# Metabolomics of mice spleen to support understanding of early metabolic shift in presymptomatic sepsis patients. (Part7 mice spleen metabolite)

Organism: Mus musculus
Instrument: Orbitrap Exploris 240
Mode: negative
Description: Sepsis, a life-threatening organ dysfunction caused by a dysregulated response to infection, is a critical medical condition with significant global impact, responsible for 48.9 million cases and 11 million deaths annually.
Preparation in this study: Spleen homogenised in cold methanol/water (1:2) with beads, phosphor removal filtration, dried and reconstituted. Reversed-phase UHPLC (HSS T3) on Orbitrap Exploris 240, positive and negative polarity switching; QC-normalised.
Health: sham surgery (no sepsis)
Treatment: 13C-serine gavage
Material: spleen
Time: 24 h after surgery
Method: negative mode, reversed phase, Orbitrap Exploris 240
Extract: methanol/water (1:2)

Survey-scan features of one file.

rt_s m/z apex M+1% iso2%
847 228.897 3.6e4 - -
849 204.018 4.7e4 - -
850 236.879 3.6e4 - -
851 678.797 3.9e4 - -
851 365.884 4.5e4 - -
852 544.818 4.2e4 - -
852 206.855 4.2e4 - -
852 518.832 4.1e4 - -
852 173.876 3.9e4 - -
852 181.907 3.6e4 - -
853 462.879 7.8e4 - -
853 146.884 3.9e4 - -
853 224.908 3.6e4 - -
853 193.997 3.5e4 - -
854 778.710 3.7e4 - -
855 358.841 5.3e4 - -
855 355.849 4.0e4 - -
855 184.890 4.5e4 - -
855 172.830 3.5e4 - -
856 200.859 1.1e5 - -
856 147.947 5.7e4 - -
856 136.892 4.2e4 - -
856 165.894 4.1e4 - -
856 259.872 4.1e4 - -
856 248.922 3.8e4 - -
857 225.799 5.3e4 - -
857 312.836 4.5e4 - -
857 222.841 4.2e4 - -
857 128.871 3.9e4 - -
857 131.944 3.9e4 - -
857 233.890 4.5e4 - -
857 199.887 3.8e4 - -
857 793.691 3.7e4 - -
859 193.839 4.4e4 - -
859 478.777 4.2e4 - -
859 142.929 3.8e4 - -
859 155.897 3.5e4 - -
859 102.934 8.0e4 - -
859 404.954 3.7e4 - -
859 451.808 3.5e4 - -
860 284.878 3.7e4 - -
860 591.762 3.7e4 - -
861 149.004 4.5e4 - -
861 278.890 3.9e4 - -
861 276.896 3.8e4 - -
861 344.864 3.5e4 - -
862 327.831 4.5e4 - -
862 340.203 4.0e4 - -
862 236.920 3.8e4 - -
862 173.876 3.6e4 - -
863 503.155 5.8e4 - -
863 398.887 4.3e4 - -
863 501.155 3.8e4 - -
863 464.803 3.7e4 - -
864 445.239 6.2e4 - -
864 575.126 5.6e4 - -
864 582.881 4.0e4 - -
864 172.831 3.8e4 - -
865 297.925 4.6e4 - -
865 544.818 4.2e4 - -
865 308.864 3.7e4 - -
865 487.170 9.6e4 - -
865 633.167 6.9e4 - -
865 178.961 5.1e4 - -
865 426.829 3.6e4 - -
866 425.170 2.6e5 21 -
866 383.190 1.6e5 41 -
866 450.184 1.6e5 26 29
866 454.135 1.5e5 - -
866 402.164 1.4e5 - -
866 134.895 1.3e5 - -
866 444.106 7.2e4 - -
866 201.867 5.9e4 - -
866 712.459 5.8e4 - -
866 136.892 4.8e4 - -
866 410.198 4.6e4 - -
866 538.187 4.5e4 - -
866 542.180 4.3e4 - -
866 463.162 4.1e4 - -
866 114.949 3.8e4 - -
867 464.164 2.3e5 26 37
867 460.213 1.8e5 29 -
867 470.198 8.4e4 32 -
867 446.103 6.3e4 - -
867 442.152 5.4e4 - -
867 131.944 4.6e4 - -
867 319.890 4.4e4 - -
867 385.163 4.4e4 - -
867 404.161 4.2e4 - -
867 187.097 3.5e4 - -
867 219.951 1.3e5 - -
867 456.132 1.1e5 - -
867 440.156 5.9e4 - -
867 246.908 4.0e4 - -
867 588.103 3.9e4 - -
867 404.954 3.9e4 - -
868 473.190 7.1e4 - -
868 265.148 4.4e4 - -
868 172.894 4.1e4 - -
868 500.155 4.0e4 - -
868 257.920 4.0e4 - -
868 136.872 3.7e4 - -
868 327.906 3.7e4 - -
868 146.884 3.5e4 - -
869 452.923 4.7e4 - -
869 455.138 4.4e4 - -
869 174.952 4.0e4 - -
869 186.888 3.6e4 - -
870 191.932 4.4e4 - -
870 557.871 3.9e4 - -
870 199.887 3.7e4 - -
870 159.887 3.6e4 - -
870 527.808 3.7e4 - -
871 462.879 8.0e4 - -
871 342.854 5.0e4 - -
871 507.876 4.5e4 - -
871 669.750 4.1e4 - -
871 189.940 3.5e4 - -
872 168.836 5.2e4 - -
872 538.801 3.8e4 - -
872 754.740 5.7e4 - -
872 464.803 3.9e4 - -
872 349.867 3.7e4 - -
872 367.877 3.7e4 - -
873 384.874 4.1e4 - -
874 285.853 3.9e4 - -
874 191.946 3.6e4 - -
874 478.777 4.2e4 - -
874 672.780 4.0e4 - -
874 260.902 3.7e4 - -
874 330.899 3.6e4 - -
875 186.934 3.8e4 - -
875 541.823 3.5e4 - -
876 450.843 3.6e4 - -
876 223.902 1.4e5 - -
876 312.837 6.1e4 - -
876 165.894 4.2e4 - -
876 597.790 4.0e4 - -
876 284.878 3.7e4 - -
877 519.778 4.4e4 - -
877 557.871 3.8e4 - -
879 102.934 8.1e4 - -
879 187.097 3.7e4 - -
880 101.981 3.7e4 - -
880 657.717 3.7e4 - -
880 324.835 3.6e4 - -
882 250.884 4.2e4 - -
882 146.884 3.8e4 - -
882 134.875 3.6e4 - -
882 343.893 3.6e4 - -
882 349.867 5.1e4 - -
882 463.891 4.6e4 - -
883 372.901 4.8e4 - -
885 202.929 3.9e4 - -
885 178.961 3.7e4 - -
885 228.897 3.6e4 - -
885 417.849 3.5e4 - -
886 222.841 4.9e4 - -
886 235.827 4.8e4 - -
886 397.138 3.8e4 - -
886 312.836 5.0e4 - -
886 225.799 4.2e4 - -
886 165.894 4.2e4 - -
886 131.935 3.8e4 - -
887 462.878 7.0e4 - -
888 102.934 9.4e4 - -
890 209.919 4.8e4 - -
890 350.858 3.9e4 - -
890 582.881 3.5e4 - -
890 385.164 3.5e4 - -
891 306.908 3.9e4 - -
892 304.916 4.0e4 - -
892 260.902 3.8e4 - -
892 262.858 4.7e4 - -
894 527.808 4.2e4 - -
894 669.750 3.6e4 - -
